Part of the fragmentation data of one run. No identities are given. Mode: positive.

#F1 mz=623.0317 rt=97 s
major: m/z 540.0035 / 623.0309
moderate: m/z 331.9438 / 393.9632 / 413.9703 / 415.9659 / 455.9828 / 475.9915 / 477.9850 / 558.0146
minor: m/z 189.0673 / 286.1275 / 351.9508 / 541.0075

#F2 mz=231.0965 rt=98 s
major: m/z 143.0491 / 158.0739
moderate: m/z 130.0396 / 144.0553 / 146.0361 / 154.0417 / 156.0580 / 157.0654 / 168.0592
minor: m/z 117.0317 / 118.0379 / 159.0767 / 167.0512 / 169.0649

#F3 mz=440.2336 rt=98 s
major: m/z 127.0607 / 155.0583
moderate: m/z 70.0319 / 115.0591 / 143.0578 / 169.1120 / 171.0551 / 183.1289 / 187.0885 / 197.1092 / 244.1139 / 254.1364 / 261.1096 / 325.1757

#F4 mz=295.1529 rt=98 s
major: m/z 136.0510
moderate: m/z 91.0238 / 119.0222 / 164.0707
minor: m/z 84.0493 / 98.9460 / 107.0205 / 110.0431 / 118.0378 / 120.0540 / 130.9760 / 137.0543 / 148.9886 / 165.0743

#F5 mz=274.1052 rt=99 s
major: m/z 130.0396
moderate: m/z 131.0425 / 146.0368
minor: m/z 118.0384 / 120.0544 / 132.0547 / 144.0570 / 157.0526 / 158.0378 / 158.0634 / 170.0391 / 188.0503

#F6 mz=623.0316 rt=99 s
major: m/z 540.0035 / 623.0303
moderate: m/z 331.9430 / 351.9496 / 393.9630 / 413.9708 / 415.9660 / 455.9828 / 475.9890 / 477.9849 / 558.0152
minor: m/z 286.1272 / 457.9784 / 541.0054

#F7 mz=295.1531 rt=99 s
major: m/z 136.0508
moderate: m/z 91.0238 / 119.0223 / 164.0711
minor: m/z 84.0490 / 86.0659 / 98.9459 / 107.0211 / 120.0251 / 120.0542 / 137.0548 / 177.0361

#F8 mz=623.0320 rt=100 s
major: m/z 540.0034 / 623.0319
moderate: m/z 331.9434 / 393.9627 / 413.9700 / 415.9651 / 455.9818 / 475.9880 / 477.9854 / 558.0145
minor: m/z 286.1269 / 289.9311 / 351.9512 / 541.0085

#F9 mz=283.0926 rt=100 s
major: m/z 130.9760 / 148.9887
moderate: m/z 70.0313 / 86.0656 / 98.9454 / 110.0440 / 112.9633 / 115.0593 / 120.0538 / 155.0569 / 167.0024 / 191.0029 / 197.1096 / 209.0166

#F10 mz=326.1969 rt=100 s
major: m/z 229.1384
moderate: m/z 70.0315 / 107.0211 / 136.0513 / 183.1290 / 326.1956
minor: m/z 84.0492 / 86.0652 / 98.0301 / 120.0536 / 129.0771 / 211.1245 / 230.1413 / 324.1903

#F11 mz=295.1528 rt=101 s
major: m/z 136.0507
moderate: m/z 91.0240 / 119.0224 / 164.0709
minor: m/z 70.0315 / 98.9455 / 107.0198 / 120.0537 / 129.0756 / 137.0546 / 177.0352

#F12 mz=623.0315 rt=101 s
major: m/z 540.0036 / 623.0307
moderate: m/z 331.9443 / 393.9631 / 413.9705 / 415.9654 / 455.9825 / 475.9886 / 477.9848 / 558.0139
minor: m/z 286.1273 / 289.9297 / 351.9511 / 541.0059

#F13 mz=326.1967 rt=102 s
major: m/z 229.1382
moderate: m/z 70.0315 / 107.0220 / 129.0770 / 136.0501 / 183.1293
minor: m/z 86.0291 / 86.0659 / 98.0310 / 120.0538 / 126.0290 / 211.1265 / 230.1414 / 326.1968

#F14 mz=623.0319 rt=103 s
major: m/z 540.0040 / 623.0322
moderate: m/z 286.1282 / 331.9444 / 393.9640 / 413.9702 / 415.9651 / 455.9825 / 475.9894 / 477.9848 / 558.0154
minor: m/z 289.9301 / 351.9513 / 541.0065

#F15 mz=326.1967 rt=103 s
major: m/z 229.1381
moderate: m/z 70.0317 / 107.0208 / 136.0506 / 183.1277
minor: m/z 84.0490 / 86.0295 / 98.0309 / 110.0429 / 120.0541 / 126.0281 / 129.0762 / 230.1418 / 326.1966

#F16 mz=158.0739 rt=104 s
major: m/z 143.0490
moderate: m/z 115.0266 / 130.0393 / 142.0408 / 158.0735
minor: m/z 91.0238 / 92.9900 / 116.0335 / 117.0302 / 128.0225 / 131.0448 / 141.0446 / 144.0536 / 156.0597

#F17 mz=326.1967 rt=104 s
major: m/z 70.0319 / 229.1380
moderate: m/z 107.0207 / 136.0514 / 183.1288 / 326.1957
minor: m/z 86.0295 / 86.0652 / 98.0302 / 116.0437 / 119.0224 / 120.0554 / 129.0762 / 230.1408

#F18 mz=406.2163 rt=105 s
major: m/z 129.0764 / 143.0940 / 197.1093
moderate: m/z 86.0286 / 86.0655 / 120.0538 / 127.0609 / 136.0503 / 155.0583 / 171.0559 / 171.0911 / 175.0976 / 211.1265 / 323.1866

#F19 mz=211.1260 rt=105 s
major: m/z 138.1030 / 154.0493 / 168.0586 / 211.1244
moderate: m/z 70.0313 / 83.9843 / 92.9903 / 98.0307 / 112.0006 / 114.0647 / 130.9749 / 167.0521 / 183.1284 / 197.1092

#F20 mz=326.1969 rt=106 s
major: m/z 70.0314 / 229.1383
moderate: m/z 86.0655 / 107.0212 / 126.0295 / 136.0509 / 183.1295
minor: m/z 84.0492 / 110.0434 / 116.0430 / 120.0538 / 129.0773 / 230.1409 / 326.1964

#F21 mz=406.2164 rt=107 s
major: m/z 129.0769 / 143.0937
moderate: m/z 86.0289 / 120.0538 / 127.0615 / 136.0515 / 143.0575 / 155.0589 / 171.0544 / 171.0912 / 197.1104 / 211.1266 / 230.1224 / 323.1853

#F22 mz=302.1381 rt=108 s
major: m/z 70.0315 / 130.0393 / 159.0693 / 197.0521
moderate: m/z 84.0492 / 110.0435 / 127.0608 / 129.0767 / 146.0367 / 155.0591 / 169.0544 / 171.0696 / 188.0505 / 198.0554

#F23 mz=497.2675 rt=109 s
major: m/z 127.0607 / 155.0588 / 230.0970
moderate: m/z 70.0317 / 129.0769 / 130.0390 / 169.1129 / 171.0553 / 183.1296 / 212.1213 / 226.1024 / 244.1146 / 269.1471 / 497.2674

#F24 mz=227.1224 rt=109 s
major: m/z 125.0450 / 143.0489 / 158.0740
moderate: m/z 70.0320 / 86.0291 / 114.0274 / 114.0640 / 130.0394 / 136.0877 / 153.0793 / 168.0591 / 170.0464 / 181.0766 / 227.1219

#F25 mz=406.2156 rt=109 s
major: m/z 129.0766
moderate: m/z 84.0487 / 120.0539 / 143.0935 / 171.0547 / 197.1098 / 211.1265 / 222.1070 / 240.1188
minor: m/z 86.0292 / 127.0607 / 155.0580 / 258.1309 / 323.1858

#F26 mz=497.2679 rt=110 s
major: m/z 127.0611 / 155.0588
moderate: m/z 70.0314 / 115.0593 / 129.0761 / 130.0401 / 169.1120 / 171.0549 / 212.1219 / 226.1015 / 230.0973 / 244.1132 / 269.1482 / 497.2661

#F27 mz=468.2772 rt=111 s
major: m/z 130.0397 / 181.0764 / 209.0739 / 468.2777
moderate: m/z 70.0316 / 84.0498 / 127.0602 / 129.0767 / 130.0611 / 136.0509 / 147.0890 / 155.0590 / 171.0552 / 197.1091

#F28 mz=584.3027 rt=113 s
major: m/z 155.0584 / 171.0551 / 286.1272 / 300.1060 / 414.1913
moderate: m/z 70.0312 / 115.0597 / 127.0613 / 143.0578 / 143.0932 / 189.0683 / 226.1019 / 242.0977 / 244.1144

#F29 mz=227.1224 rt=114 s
major: m/z 86.0289 / 125.0450 / 227.1224
moderate: m/z 68.0156 / 86.0656 / 114.0274 / 114.0638 / 136.0871 / 143.0557 / 153.0792 / 153.1157 / 170.0469 / 181.0766 / 199.1251

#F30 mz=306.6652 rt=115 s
major: m/z 132.0400 / 227.1344
moderate: m/z 70.0313 / 86.0290 / 86.0658 / 98.0670 / 112.0586 / 127.0608 / 129.0773 / 155.0584 / 156.0529 / 185.0833 / 237.1228 / 305.1469

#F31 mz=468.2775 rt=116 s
major: m/z 129.0771 / 181.0768 / 209.0744 / 468.2770
moderate: m/z 70.0321 / 86.0650 / 127.0609 / 130.0606 / 136.0508 / 147.0893 / 155.0587 / 193.0779 / 197.1095 / 227.1216

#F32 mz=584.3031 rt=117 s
major: m/z 127.0609 / 155.0582 / 171.0550 / 189.0676 / 286.1275 / 300.1058 / 414.1926
moderate: m/z 115.0598 / 143.0938 / 226.1014 / 227.1217 / 229.1015 / 244.1140 / 584.3113

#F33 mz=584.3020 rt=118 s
major: m/z 127.0610 / 155.0587 / 171.0550 / 189.0674 / 286.1263 / 414.1915
moderate: m/z 115.0596 / 143.0942 / 226.1006 / 229.1010 / 242.0990 / 244.1141 / 300.1078 / 415.1935

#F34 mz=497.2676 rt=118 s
major: m/z 127.0608 / 155.0587 / 212.1211 / 230.0971
moderate: m/z 70.0315 / 115.0596 / 129.0766 / 156.0621 / 171.0553 / 183.1285 / 226.1013 / 227.1220 / 269.1465 / 497.2668

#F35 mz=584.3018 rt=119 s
major: m/z 127.0602 / 155.0586 / 171.0549 / 189.0671 / 244.1129 / 286.1270 / 300.1069 / 414.1913
moderate: m/z 70.0320 / 115.0602 / 129.0775 / 143.0940 / 226.1031 / 415.1955

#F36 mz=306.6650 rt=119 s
major: m/z 132.0402
moderate: m/z 70.0315 / 84.0502 / 86.0290 / 86.0657 / 110.0441 / 112.0582 / 127.0620 / 129.0764 / 155.0598 / 195.1307 / 214.1118 / 227.1330 / 231.1392

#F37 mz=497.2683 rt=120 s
major: m/z 127.0605 / 155.0586 / 212.1218 / 230.0973
moderate: m/z 70.0313 / 86.0294 / 115.0598 / 129.0768 / 169.1123 / 171.0545 / 226.1023 / 244.1136 / 269.1467 / 301.1367

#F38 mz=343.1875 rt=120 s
major: m/z 127.0606 / 155.0586
moderate: m/z 70.0313 / 84.0493 / 86.0650 / 110.0434 / 115.0596 / 120.0539 / 129.0772 / 183.1295
minor: m/z 86.0294 / 156.0606 / 171.0544 / 215.0633

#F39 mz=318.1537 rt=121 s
major: m/z 159.0904
moderate: m/z 70.0315 / 84.0493 / 86.0652 / 120.0546 / 129.0764 / 147.0902 / 173.0707 / 181.0772 / 217.1165 / 227.1013 / 244.1499 / 255.0984 / 300.1598

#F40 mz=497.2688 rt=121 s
major: m/z 127.0607 / 155.0585 / 212.1216 / 230.0965
moderate: m/z 70.0318 / 115.0592 / 129.0767 / 169.1116 / 171.0547 / 183.1290 / 227.1218 / 269.1465 / 301.1376 / 497.2702

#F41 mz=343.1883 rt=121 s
major: m/z 127.0608 / 155.0587
moderate: m/z 70.0315 / 84.0494 / 86.0655 / 110.0433 / 120.0539 / 129.0764 / 143.0932 / 183.1293
minor: m/z 115.0593 / 141.0784 / 189.1044 / 211.1276

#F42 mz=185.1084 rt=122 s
major: m/z 86.0652 / 113.0073
moderate: m/z 69.0370 / 72.0136 / 112.0835 / 114.0639 / 115.0256 / 128.0311
minor: m/z 84.0478 / 93.0243 / 130.0386 / 137.0468 / 140.0848 / 183.0732

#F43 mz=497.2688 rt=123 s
major: m/z 127.0611 / 155.0586 / 212.1215 / 230.0971
moderate: m/z 70.0319 / 86.0650 / 115.0593 / 129.0767 / 143.0938 / 156.0607 / 171.0550 / 226.1016 / 227.1224 / 269.1469

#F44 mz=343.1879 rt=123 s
major: m/z 127.0606 / 155.0585
moderate: m/z 70.0311 / 84.0497 / 86.0651 / 110.0434 / 120.0529 / 129.0769 / 183.1288 / 227.1214
minor: m/z 86.0294 / 115.0606 / 141.0769 / 215.0625

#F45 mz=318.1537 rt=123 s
major: m/z 159.0903
moderate: m/z 120.0543 / 173.0710 / 227.1014 / 244.1505 / 300.1591
minor: m/z 70.0311 / 72.0484 / 84.0495 / 114.0638 / 129.0772 / 160.0937 / 187.0881 / 255.0974

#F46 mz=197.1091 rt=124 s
major: m/z 154.0508
moderate: m/z 70.0314 / 72.0479 / 98.0308 / 98.9459 / 124.0853 / 132.9336 / 141.1147 / 149.0837 / 150.9463 / 153.0428 / 161.0863 / 169.1121 / 197.1091

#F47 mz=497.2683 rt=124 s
major: m/z 127.0606 / 155.0590 / 212.1219 / 230.0971
moderate: m/z 70.0317 / 86.0291 / 115.0596 / 129.0768 / 169.1127 / 171.0554 / 213.0692 / 227.1236 / 269.1471 / 497.2700

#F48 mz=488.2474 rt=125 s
major: m/z 120.0544 / 127.0605 / 171.0552 / 217.1164 / 244.1138 / 341.1720
moderate: m/z 70.0314 / 115.0594 / 129.0768 / 143.0575 / 147.0526 / 155.0587 / 227.1222 / 245.1135

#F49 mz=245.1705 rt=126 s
major: m/z 86.0654
moderate: m/z 84.0130 / 120.0541 / 154.0510
minor: m/z 69.0366 / 70.0308 / 84.0494 / 87.0688 / 125.0444 / 130.0398 / 132.0754 / 181.0768 / 197.0562 / 197.1090

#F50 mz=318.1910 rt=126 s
major: m/z 159.0903
moderate: m/z 70.0315 / 72.0475 / 114.0639 / 120.0541 / 300.1587
minor: m/z 84.0491 / 86.0649 / 87.0245 / 129.0759 / 130.0387 / 153.0794 / 173.0710 / 227.1006

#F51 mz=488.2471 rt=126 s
major: m/z 120.0542 / 129.0765 / 244.1141 / 341.1718
moderate: m/z 70.0314 / 127.0606 / 143.0574 / 147.0532 / 155.0583 / 171.0553 / 183.1283 / 217.1158 / 245.1151 / 342.1749

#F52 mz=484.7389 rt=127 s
major: m/z 143.0941 / 155.0588 / 171.0551 / 217.1155 / 244.1142 / 245.1147 / 341.1716 / 399.6826
moderate: m/z 70.0317 / 120.0541 / 127.0610 / 129.0764 / 143.0584 / 259.1016

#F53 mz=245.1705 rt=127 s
major: m/z 86.0652
moderate: m/z 69.0374 / 84.0132 / 120.0540 / 181.0768
minor: m/z 70.0315 / 84.0499 / 87.0677 / 103.0248 / 130.0401 / 132.0789 / 153.0791 / 154.0505 / 197.1096

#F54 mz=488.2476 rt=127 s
major: m/z 70.0318 / 120.0540 / 147.0532 / 217.1157 / 244.1143 / 341.1722
moderate: m/z 86.0290 / 127.0609 / 129.0765 / 155.0586 / 171.0555 / 183.1291 / 245.1146 / 342.1737

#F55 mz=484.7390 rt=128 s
major: m/z 129.0766 / 155.0590 / 171.0548 / 217.1166 / 244.1142 / 341.1725 / 399.6830
moderate: m/z 70.0319 / 120.0542 / 127.0610 / 143.0572 / 143.0943 / 147.0529 / 245.1133

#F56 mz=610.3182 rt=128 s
major: m/z 155.0589 / 286.1274 / 610.3177
moderate: m/z 70.0316 / 127.0609 / 129.0767 / 171.0546 / 189.0671 / 268.1142 / 287.1294 / 325.1401 / 343.1514 / 456.2386 / 553.2936

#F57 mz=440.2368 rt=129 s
major: m/z 127.0607 / 155.0588 / 169.1121 / 187.0879 / 244.1133
moderate: m/z 70.0315 / 86.0290 / 129.0767 / 143.0581 / 171.0553 / 183.1293 / 197.1092 / 212.0856 / 254.1358

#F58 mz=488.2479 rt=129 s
major: m/z 70.0319 / 120.0536 / 129.0765 / 147.0526 / 171.0557 / 183.1293 / 244.1137 / 341.1718
moderate: m/z 127.0604 / 143.0937 / 155.0591 / 217.1156 / 245.1153 / 342.1749

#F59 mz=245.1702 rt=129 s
major: m/z 86.0654
moderate: m/z 84.0133 / 120.0541
minor: m/z 69.0359 / 70.0313 / 84.0493 / 87.0692 / 98.0311 / 110.0441 / 125.0443 / 129.0756 / 154.0501 / 181.0773 / 197.1078

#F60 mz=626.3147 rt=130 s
major: m/z 286.1271 / 456.2045 / 623.0314
moderate: m/z 127.0607 / 129.0767 / 155.0585 / 171.0552 / 189.0677 / 268.1161 / 287.1305 / 405.2073 / 457.2072 / 541.0083 / 624.0327

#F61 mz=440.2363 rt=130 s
major: m/z 127.0609 / 155.0589 / 169.1120 / 244.1138
moderate: m/z 70.0316 / 86.0652 / 129.0768 / 143.0578 / 171.0551 / 183.1292 / 187.0878 / 197.1091 / 212.0854 / 254.1372

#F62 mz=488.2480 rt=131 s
major: m/z 70.0317 / 120.0540 / 129.0764 / 147.0529 / 183.1290 / 244.1137 / 341.1717
moderate: m/z 127.0612 / 143.0579 / 155.0586 / 171.0555 / 217.1159 / 245.1145 / 342.1747

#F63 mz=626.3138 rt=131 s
major: m/z 286.1273 / 456.2043 / 623.0316
moderate: m/z 127.0609 / 129.0766 / 155.0587 / 171.0552 / 189.0669 / 268.1150 / 287.1299 / 405.2054 / 457.2058 / 541.0059 / 624.0339

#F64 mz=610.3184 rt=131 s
major: m/z 127.0611 / 155.0590 / 189.0676 / 286.1274 / 610.3196
moderate: m/z 70.0314 / 129.0760 / 171.0552 / 183.1301 / 268.1160 / 286.1623 / 325.1410 / 343.1517 / 456.2411

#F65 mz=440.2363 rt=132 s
major: m/z 127.0607 / 155.0586
moderate: m/z 70.0314 / 86.0290 / 86.0654 / 129.0763 / 143.0575 / 143.0938 / 169.1124 / 171.0555 / 183.1290 / 187.0882 / 212.0856 / 244.1136

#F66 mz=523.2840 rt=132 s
major: m/z 153.0794 / 155.0587 / 210.1058 / 238.1027 / 420.2536 / 495.2884 / 523.2844
moderate: m/z 96.0512 / 127.0609 / 129.0763 / 171.0548 / 183.1284 / 286.1627 / 448.2493

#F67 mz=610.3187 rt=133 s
major: m/z 127.0609 / 155.0587 / 189.0674 / 286.1270 / 610.3183
moderate: m/z 70.0316 / 129.0765 / 171.0555 / 183.1295 / 268.1158 / 286.1635 / 287.1292 / 343.1522 / 456.2396

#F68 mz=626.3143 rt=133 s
major: m/z 286.1273 / 456.2036 / 623.0311
moderate: m/z 127.0609 / 129.0767 / 155.0589 / 171.0548 / 189.0676 / 268.1156 / 287.1302 / 343.1525 / 457.2071 / 541.0065 / 624.0341

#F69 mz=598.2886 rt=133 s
major: m/z 171.0550 / 428.1959 / 428.6971 / 513.2318 / 513.7338
moderate: m/z 86.0290 / 127.0610 / 129.0769 / 143.0940 / 155.0588 / 189.0675 / 244.1135 / 399.6835 / 514.2337

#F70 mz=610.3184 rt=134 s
major: m/z 127.0606 / 155.0588 / 189.0673 / 286.1273
moderate: m/z 70.0317 / 129.0764 / 171.0547 / 183.1288 / 268.1157 / 286.1624 / 325.1401 / 343.1515 / 456.2396 / 610.3183

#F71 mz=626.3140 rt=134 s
major: m/z 286.1267 / 456.2038 / 623.0305
moderate: m/z 127.0613 / 129.0767 / 143.0573 / 155.0587 / 171.0549 / 189.0668 / 268.1151 / 287.1302 / 457.2068 / 541.0059 / 624.0358

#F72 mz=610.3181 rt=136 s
major: m/z 127.0607 / 155.0587 / 286.1268 / 610.3177
moderate: m/z 70.0314 / 129.0761 / 171.0551 / 183.1291 / 189.0675 / 229.1019 / 268.1153 / 286.1621 / 343.1513 / 456.2376

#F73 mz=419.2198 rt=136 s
major: m/z 127.0608 / 129.0762 / 155.0583 / 171.0551
moderate: m/z 70.0314 / 86.0286 / 86.0650 / 110.0434 / 115.0593 / 120.0539 / 143.0573 / 143.0937 / 189.0671 / 268.1140

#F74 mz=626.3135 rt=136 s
major: m/z 286.1272 / 623.0316
moderate: m/z 70.0317 / 86.0288 / 115.0591 / 127.0606 / 129.0767 / 155.0589 / 171.0550 / 189.0672 / 268.1153 / 456.2047 / 541.0070 / 624.0332

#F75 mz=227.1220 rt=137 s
major: m/z 125.0448 / 181.0768
moderate: m/z 153.0793
minor: m/z 68.0152 / 70.0314 / 84.0130 / 86.0291 / 86.0650 / 124.0853 / 153.1151 / 158.0740 / 181.1125 / 182.0779 / 183.0708

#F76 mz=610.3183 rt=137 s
major: m/z 127.0609 / 155.0589
moderate: m/z 70.0316 / 129.0761 / 171.0551 / 183.1290 / 189.0673 / 229.1022 / 268.1150 / 286.1273 / 286.1626 / 325.1399 / 456.2403 / 610.3190

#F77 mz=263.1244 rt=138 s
major: m/z 120.0540
moderate: m/z 70.0315 / 103.0256 / 116.0434
minor: m/z 84.0489 / 86.0656 / 91.0237 / 110.0419 / 121.0573 / 129.0768 / 136.0506

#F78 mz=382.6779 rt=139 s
major: m/z 244.1499 / 272.1219
moderate: m/z 70.0315 / 129.0770 / 130.0245 / 147.0529 / 147.0891 / 167.0598 / 195.0576 / 196.0416 / 213.0693 / 217.1157 / 315.1661 / 375.1731

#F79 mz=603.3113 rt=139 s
major: m/z 244.1136
moderate: m/z 70.0316 / 127.0607 / 147.0527 / 155.0585 / 169.1122 / 171.0549 / 197.1092 / 245.1170 / 603.3107
minor: m/z 115.0592 / 129.0765 / 136.0506 / 407.1862

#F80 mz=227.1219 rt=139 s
major: m/z 125.0449 / 181.0768 / 183.0715
moderate: m/z 153.0790
minor: m/z 70.0314 / 84.0126 / 115.0273 / 142.0405 / 146.0357 / 182.0756 / 184.0755

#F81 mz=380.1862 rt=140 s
major: m/z 244.1499 / 272.1219
moderate: m/z 70.0315 / 129.0767 / 130.0243 / 147.0526 / 147.0889 / 167.0598 / 178.0295 / 195.0575 / 196.0420 / 217.1165 / 315.1666 / 375.1731

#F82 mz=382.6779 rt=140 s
major: m/z 167.0600 / 244.1504 / 272.1219
moderate: m/z 70.0317 / 84.0129 / 129.0768 / 130.0245 / 147.0893 / 178.0290 / 195.0575 / 196.0414 / 217.1159 / 315.1664 / 375.1721

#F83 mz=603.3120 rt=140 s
major: m/z 244.1138
moderate: m/z 147.0530 / 169.1120 / 197.1094 / 245.1167 / 603.3113
minor: m/z 70.0316 / 127.0610 / 129.0771 / 136.0509 / 155.0589 / 171.0556 / 233.1122 / 407.1853

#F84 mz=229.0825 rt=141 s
major: m/z 181.0766 / 183.0714
moderate: m/z 125.0447
minor: m/z 70.0312 / 115.0266 / 142.0414 / 146.0359 / 153.0797 / 168.0475 / 182.0648 / 184.0751 / 229.0800

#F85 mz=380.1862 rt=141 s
major: m/z 167.0597 / 244.1499
moderate: m/z 70.0315 / 129.0768 / 130.0245 / 147.0525 / 147.0896 / 178.0293 / 195.0572 / 196.0412 / 213.0692 / 217.1156 / 272.1216 / 315.1666

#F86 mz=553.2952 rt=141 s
major: m/z 127.0607 / 155.0588 / 171.0550
moderate: m/z 70.0315 / 86.0291 / 115.0591 / 129.0765 / 143.0578 / 189.0672 / 212.1216 / 229.1020 / 244.1501 / 286.1271 / 553.2967

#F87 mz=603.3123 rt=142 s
major: m/z 244.1137
moderate: m/z 147.0528 / 169.1123 / 197.1097 / 245.1163 / 603.3123
minor: m/z 70.0316 / 127.0611 / 136.0508 / 155.0585 / 171.0549 / 233.1123 / 261.1095 / 407.1856

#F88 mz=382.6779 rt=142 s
major: m/z 167.0601 / 244.1500
moderate: m/z 70.0316 / 102.0257 / 120.0542 / 129.0768 / 147.0893 / 178.0294 / 195.0574 / 196.0410 / 213.0693 / 217.1158 / 226.1386 / 272.1216

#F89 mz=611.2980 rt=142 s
major: m/z 127.0606 / 155.0587 / 229.1015 / 611.2968
moderate: m/z 70.0314 / 115.0591 / 129.0766 / 171.0552 / 183.1289 / 189.0671 / 212.0855 / 268.1150 / 286.1273 / 325.1406

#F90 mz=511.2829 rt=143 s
major: m/z 127.0609 / 155.0587
moderate: m/z 70.0314 / 86.0288 / 86.0654 / 115.0592 / 129.0764 / 143.0575 / 171.0550 / 183.1291 / 187.0881 / 226.1027 / 244.1136 / 511.2841

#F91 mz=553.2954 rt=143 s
major: m/z 127.0610 / 155.0586 / 171.0551
moderate: m/z 70.0315 / 86.0289 / 115.0593 / 129.0766 / 143.0577 / 183.1295 / 189.0675 / 212.1218 / 244.1505 / 286.1273 / 553.2955

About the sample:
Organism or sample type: Bacillus sp.
Acquired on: impact HD
Setting: human skin isolate
Extract: SPE HLB, 100% MeOH elution
Medium: TSB
Material: culture extract of skin isolate
Title: Human Skin Microbiome Isolates
